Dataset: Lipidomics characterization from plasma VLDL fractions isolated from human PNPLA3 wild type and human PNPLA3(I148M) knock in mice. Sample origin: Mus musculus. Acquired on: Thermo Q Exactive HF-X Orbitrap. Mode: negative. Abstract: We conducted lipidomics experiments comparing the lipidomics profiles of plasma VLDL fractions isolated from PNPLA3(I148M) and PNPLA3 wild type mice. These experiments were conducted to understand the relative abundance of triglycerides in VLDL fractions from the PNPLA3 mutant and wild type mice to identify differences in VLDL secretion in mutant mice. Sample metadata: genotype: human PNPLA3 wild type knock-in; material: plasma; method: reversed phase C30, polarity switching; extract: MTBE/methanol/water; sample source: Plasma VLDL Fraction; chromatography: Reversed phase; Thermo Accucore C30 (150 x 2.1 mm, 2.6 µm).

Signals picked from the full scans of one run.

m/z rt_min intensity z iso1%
248.898 6.88 7.3e5 - -
596.394 7.07 5.9e5 1 33
248.905 7.10 6.8e5 - -
249.042 7.11 5.5e5 - -
249.049 7.18 6.8e5 - -
465.305 7.26 1.6e7 1 30
581.364 7.26 3.7e5 1 43
746.615 7.35 8.4e5 1 27
249.049 7.35 6.1e5 - -
248.901 7.38 8.6e5 - -
249.041 7.38 3.7e5 - -
249.046 7.39 8.9e5 - -
745.612 7.40 1.7e6 - -
725.643 7.40 4.3e5 - -
249.048 7.55 8.6e5 - -
248.902 7.63 9.0e5 - -
248.985 7.64 9.9e5 - -
249.044 7.68 8.3e5 - -
479.321 7.74 9.1e5 1 34
249.045 7.83 8.3e5 - -
248.902 8.14 8.6e5 - -
249.042 8.16 6.9e5 - -
249.044 8.26 7.7e5 - -
493.337 8.27 5.4e5 1 35
231.932 8.30 1.0e6 - -
248.954 8.33 4.0e5 - -
248.902 8.35 8.5e5 - -
249.048 8.38 7.5e5 - -
248.897 8.41 4.9e5 - -
426.968 8.42 5.1e5 - -
813.599 8.44 4.4e5 1 48
248.899 8.61 8.2e5 - -
249.044 8.69 8.7e5 - -
762.537 8.75 8.0e5 1 53
736.521 8.88 5.2e6 1 47
248.898 8.91 7.0e5 - -
248.901 9.04 8.6e5 - -
249.042 9.07 6.1e5 - -
248.903 9.26 8.3e5 - -
249.041 9.26 4.1e5 - -
212.911 9.29 8.9e5 - -
231.932 9.50 1.0e6 - -
249.047 9.50 8.3e5 - -
248.896 9.51 4.1e5 - -
249.041 9.56 4.2e5 - -
248.901 9.59 8.5e5 - -
249.049 9.59 5.2e5 - -
248.905 9.66 7.1e5 - -
249.045 9.79 8.9e5 - -
346.872 9.94 1.6e6 - -
348.870 9.94 1.0e6 - -
248.901 10.00 8.6e5 - -
249.006 10.10 3.9e5 - -
249.047 10.12 9.1e5 - -
249.047 10.24 8.8e5 - -
249.049 10.50 7.5e5 - -
824.547 10.50 5.1e5 1 62
764.552 10.61 1.1e6 1 45
248.897 10.62 6.5e5 - -
898.563 10.62 5.8e5 1 58
848.547 10.63 1.1e6 1 58
745.552 10.66 2.2e6 1 45
249.042 10.68 7.1e5 - -
248.898 10.75 6.6e5 - -
249.049 10.89 6.4e5 - -
248.898 10.91 6.0e5 - -
874.562 11.00 1.7e6 1 59
248.902 11.00 8.8e5 - -
824.547 11.02 1.4e6 1 50
774.531 11.06 4.9e5 1 50
248.905 11.11 5.4e5 - -
346.872 11.15 1.4e6 - -
348.870 11.15 1.0e6 - -
356.901 11.15 5.7e5 - -
881.520 11.15 5.5e5 1 54
249.045 11.22 8.9e5 - -
800.547 11.24 4.6e6 1 48
248.898 11.25 7.7e5 - -
230.047 11.25 5.2e5 1 12
733.552 11.27 9.1e5 1 40
848.547 11.31 4.2e5 1 53
279.087 11.35 7.0e5 1 11
850.562 11.37 4.3e6 1 53
249.041 11.44 5.3e5 - -
249.049 11.49 7.2e5 - -
857.520 11.52 6.6e6 1 51
824.547 11.55 1.8e6 1 47
248.942 11.59 3.8e5 - -
383.080 11.61 4.1e5 - -
826.562 11.62 4.8e6 1 52
883.536 11.64 4.2e6 1 53
229.044 11.65 7.5e6 - -
312.043 11.66 6.1e5 - -
833.521 11.70 2.3e6 1 49
248.898 11.71 8.1e5 - -
812.547 11.73 4.0e5 1 45
859.536 11.82 1.1e6 1 51
249.045 11.87 9.0e5 - -
248.905 11.87 7.0e5 - -
883.536 11.90 4.9e5 1 63
249.042 11.92 6.5e5 - -
248.902 11.95 8.8e5 - -
800.547 11.98 2.6e6 1 51
788.547 11.98 1.0e6 1 42
249.047 11.99 8.5e5 - -
248.896 12.01 4.0e5 - -
828.565 12.07 1.0e6 1 42
248.900 12.09 9.1e5 - -
814.562 12.09 4.9e5 - -
859.536 12.15 4.2e5 1 48
747.568 12.18 1.1e7 1 45
709.648 12.18 2.4e6 1 46
918.550 12.18 1.7e6 1 58
850.562 12.20 7.6e7 1 51
729.617 12.20 6.0e6 1 53
212.640 12.20 7.3e5 2 16
725.643 12.20 6.8e5 1 49
790.539 12.20 5.7e5 1 41
468.942 12.20 5.7e5 - -
212.647 12.20 4.8e5 2 18
212.891 12.20 3.8e5 - -
815.562 12.20 3.7e5 1 46
293.176 12.23 6.4e5 - -
484.955 12.23 4.8e5 - -
248.954 12.27 3.7e5 - -
876.578 12.28 7.1e6 1 56
504.900 12.28 9.8e5 - -
502.903 12.28 8.7e5 - -
518.916 12.28 8.0e5 - -
248.904 12.28 7.7e5 - -
550.880 12.30 5.7e5 1 18
540.858 12.30 4.7e5 1 21
516.919 12.31 7.6e5 - -
536.864 12.31 4.5e5 - -
506.897 12.33 6.3e5 1 18
782.640 12.34 3.7e6 1 48
315.093 12.36 6.1e6 1 9
343.124 12.36 6.0e5 - -
427.156 12.36 5.2e5 - -
357.103 12.37 4.1e7 1 11
329.108 12.37 1.1e7 1 10
777.636 12.37 1.7e6 1 56
793.631 12.37 1.0e6 1 48
369.103 12.37 8.8e5 - -
372.113 12.37 7.6e5 1 17
485.162 12.37 4.2e5 - -
797.604 12.39 6.7e6 1 51
343.087 12.39 5.5e6 1 11
229.094 12.39 2.1e6 1 9
426.968 12.39 1.9e6 1 10
215.115 12.39 1.6e6 - -
275.100 12.39 1.3e6 1 12
299.098 12.39 9.7e5 - -
287.098 12.39 5.6e5 - -
341.108 12.39 3.8e5 - -
248.962 12.40 3.8e7 1 5
813.599 12.40 2.9e6 1 47
286.066 12.40 2.8e6 1 10
265.071 12.40 1.6e6 1 9
279.087 12.40 1.5e6 1 9
371.119 12.40 1.2e6 1 7
746.611 12.40 1.0e6 1 45
719.588 12.40 9.0e5 1 53
355.088 12.40 8.4e5 1 12
443.152 12.40 7.9e5 1 18
306.106 12.40 6.0e5 - -
455.152 12.40 5.9e5 1 16
251.092 12.40 5.4e5 - -
457.168 12.40 5.2e5 1 16
735.583 12.40 5.1e5 1 34
414.125 12.40 4.9e5 - -
386.130 12.40 4.1e5 - -
400.109 12.40 3.7e5 - -
384.936 12.42 9.5e5 - -
244.055 12.42 8.8e5 - -
740.548 12.43 5.1e6 1 42
280.940 12.43 1.3e6 - -
248.985 12.43 1.2e6 - -
312.043 12.44 2.2e6 1 7
383.080 12.44 1.3e6 1 11
396.891 12.44 1.1e6 1 6
226.978 12.44 9.9e5 - -
456.961 12.44 4.2e5 - -
520.913 12.47 6.0e5 - -
482.958 12.47 4.5e5 - -
249.049 12.49 7.3e5 - -
552.877 12.49 7.2e5 1 18
470.939 12.49 5.8e5 - -
776.547 12.50 1.6e6 1 46
538.861 12.50 5.9e5 - -
762.510 12.53 7.3e6 1 49
773.583 12.53 4.5e5 1 42
894.550 12.58 2.1e6 1 51
826.563 12.59 9.5e7 1 50
206.640 12.59 9.1e5 2 16
206.646 12.59 6.1e5 2 16
206.891 12.59 4.6e5 - -
766.539 12.61 6.6e5 1 45
725.643 12.62 6.1e5 - -
788.525 12.64 1.6e6 1 44
920.566 12.68 5.5e5 1 52
852.578 12.70 1.6e7 1 54
864.578 12.74 4.5e5 1 47
244.113 12.80 4.3e5 - -
742.539 12.81 1.1e6 1 52
200.897 12.81 5.2e5 - -
802.562 12.83 1.5e8 1 49
870.550 12.83 2.8e6 1 49
289.116 12.83 1.9e6 1 12
200.640 12.83 1.4e6 2 13
261.121 12.83 9.9e5 1 10
200.646 12.83 9.5e5 2 13
200.891 12.83 7.2e5 - -
247.105 12.83 6.4e5 - -
792.531 12.83 4.3e5 1 51
802.159 12.83 3.8e5 3 210
243.110 12.84 3.9e6 - -
909.552 12.89 6.9e5 1 52
878.593 12.90 4.8e5 - -
828.578 12.92 1.7e7 1 49
738.510 12.93 2.6e6 1 49
896.565 12.95 4.6e5 1 61
834.567 12.99 4.3e5 1 43
764.525 13.02 2.4e6 1 40
265.071 13.04 3.9e5 - -
344.979 13.05 6.1e5 1 11
864.578 13.10 9.1e5 - -
346.872 13.12 3.9e5 - -
714.510 13.17 1.8e6 1 50
280.983 13.17 4.7e5 - -
248.958 13.18 8.3e5 - -
865.590 13.21 9.7e5 1 45
840.578 13.21 5.4e5 1 52
797.606 13.23 2.9e7 1 46
796.600 13.23 1.7e6 - -
470.939 13.23 5.2e5 - -
725.643 13.23 4.7e5 - -
885.552 13.26 4.3e7 1 52
953.539 13.26 1.2e6 1 59
813.600 13.26 6.0e5 1 55
306.106 13.26 4.2e5 - -
221.387 13.26 4.1e5 - -
740.526 13.27 5.9e5 1 49
482.958 13.30 4.1e5 - -
828.578 13.32 1.1e7 1 51
248.904 13.32 7.1e5 - -
853.582 13.33 9.3e5 - -
836.583 13.33 7.9e5 1 60
862.599 13.33 5.6e5 1 51
249.046 13.34 9.1e5 - -
790.562 13.34 6.0e5 1 50
896.566 13.34 4.2e5 1 47
746.515 13.36 4.3e6 1 49
854.593 13.36 1.6e6 1 48
248.898 13.36 7.1e5 - -
249.006 13.36 3.8e5 - -
810.568 13.42 1.0e6 1 54
772.531 13.42 7.8e5 1 51
817.581 13.43 4.5e5 - -
861.552 13.45 3.0e6 1 51
248.905 13.48 6.1e5 - -
840.578 13.53 1.8e6 1 54
248.965 13.53 7.3e5 - -
249.049 13.55 5.9e5 - -
709.554 13.56 2.4e6 1 39
249.006 13.56 3.8e5 - -
248.902 13.58 8.8e5 - -
226.978 13.59 6.7e5 - -
348.870 13.61 4.2e5 - -
748.530 13.65 1.8e6 1 48
249.042 13.65 6.2e5 - -
383.080 13.66 4.6e5 - -
346.872 13.68 7.1e5 - -
878.594 13.69 4.4e5 - -
816.578 13.77 2.8e6 1 50
812.583 13.77 2.0e6 1 55
722.515 13.78 2.3e6 1 46
838.599 13.78 1.8e6 1 53
248.993 13.78 5.2e5 - -
887.567 13.86 2.0e6 1 60
312.043 13.87 6.5e5 - -
904.609 13.93 5.1e5 1 62
878.594 13.99 2.6e7 1 55
946.581 13.99 1.1e6 1 61
788.583 13.99 5.3e5 1 55
248.899 14.01 7.4e5 - -
778.562 14.05 6.1e6 1 44
775.599 14.05 1.6e6 1 49
698.515 14.06 3.7e5 1 57
855.597 14.08 5.3e5 1 22
724.531 14.08 4.9e5 1 48
516.919 14.09 5.3e5 - -
804.666 14.12 4.7e5 - -
249.041 14.15 5.2e5 - -
804.578 14.17 6.7e7 1 49
872.565 14.17 2.5e6 1 46
201.144 14.17 6.4e5 2 13
201.150 14.17 4.4e5 - -
744.554 14.17 4.1e5 - -
506.897 14.18 4.9e5 - -
940.553 14.20 3.9e5 1 62
794.550 14.20 3.7e5 - -
248.903 14.21 7.8e5 - -
830.594 14.27 4.8e6 1 52
827.630 14.27 4.1e5 1 53
790.541 14.30 3.3e6 1 52
249.045 14.30 7.7e5 - -
482.958 14.34 3.7e5 - -
518.916 14.37 5.9e5 1 20
504.900 14.39 7.6e5 - -
213.648 14.39 5.8e5 2 18
468.942 14.39 4.5e5 - -
725.643 14.39 4.2e5 - -
538.861 14.39 4.1e5 1 16
854.594 14.40 6.0e7 1 54
213.655 14.40 3.9e5 2 19
922.581 14.41 2.5e6 1 53
887.567 14.41 7.9e5 1 48
844.565 14.41 3.7e5 1 45
990.568 14.43 4.5e5 1 59
550.880 14.43 3.7e5 1 18
249.041 14.46 4.1e5 - -
248.902 14.47 7.5e5 - -
881.613 14.47 6.4e5 1 32
249.047 14.53 8.1e5 - -
1027.868 14.55 2.7e6 1 75
248.898 14.56 7.2e5 - -
552.877 14.56 4.5e5 - -
470.939 14.57 4.5e5 1 17
248.905 14.60 5.1e5 - -
830.594 14.62 7.0e7 1 50
426.968 14.62 1.4e6 1 11
207.648 14.62 6.9e5 2 15
502.903 14.62 6.3e5 1 17
1007.899 14.62 5.8e5 1 64
247.105 14.62 4.8e5 - -
293.176 14.62 4.6e5 - -
770.571 14.62 4.1e5 1 61
913.605 14.62 3.9e5 1 48
898.581 14.63 2.6e6 1 54
289.116 14.63 1.7e6 - -
207.654 14.63 4.7e5 2 17
966.568 14.66 4.5e5 1 65
249.042 14.71 6.4e5 - -
766.541 14.72 5.9e6 1 50
249.050 14.73 5.7e5 - -
346.872 14.82 6.5e5 - -
348.870 14.82 5.0e5 - -
742.541 14.96 2.4e6 1 49
818.594 15.06 6.8e5 1 56
856.609 15.08 8.1e6 1 51
880.609 15.08 6.5e5 1 57
924.597 15.08 4.4e5 1 50
774.546 15.11 4.6e6 1 47
249.042 15.11 6.4e5 - -
249.046 15.12 9.2e5 - -
248.965 15.14 1.0e6 - -
864.614 15.14 4.3e5 1 49
248.905 15.20 6.8e5 - -
790.599 15.21 9.1e5 1 50
844.609 15.23 3.7e5 - -
249.042 15.24 5.9e5 - -
764.582 15.26 3.7e5 1 45
346.872 15.27 8.5e5 - -
348.870 15.27 5.0e5 - -
249.046 15.29 8.6e5 - -
868.609 15.30 8.4e5 1 59
768.557 15.35 3.7e5 1 42
776.562 15.41 4.6e6 1 50
280.940 15.41 3.7e5 - -
249.043 15.42 7.8e5 - -
346.872 15.42 6.3e5 - -
348.870 15.42 4.4e5 - -
750.546 15.53 2.6e6 1 48
844.609 15.55 1.6e6 1 53
346.872 15.56 3.9e5 - -
248.964 15.58 8.6e5 - -
840.614 15.58 6.0e5 1 50
882.625 15.58 4.5e5 - -
249.050 15.61 4.6e5 - -
829.646 15.70 2.0e6 1 53
249.043 15.77 7.8e5 - -
248.897 15.77 6.7e5 - -
752.562 15.80 2.5e6 1 47
806.594 15.80 1.5e6 1 53
248.902 15.80 8.9e5 - -
726.546 15.80 7.0e5 1 43
816.614 15.80 4.7e5 1 49
803.630 15.85 1.1e6 1 58
832.610 15.88 1.1e7 1 51
900.596 15.89 6.6e5 1 56
855.662 15.92 4.6e6 1 56
248.964 15.98 8.3e5 - -
248.940 15.98 3.7e5 - -
728.562 16.04 1.3e6 1 47
882.625 16.12 5.7e5 1 58
829.646 16.17 1.7e6 1 49
346.872 16.21 6.3e5 - -
248.897 16.21 5.0e5 - -
348.870 16.21 4.9e5 - -
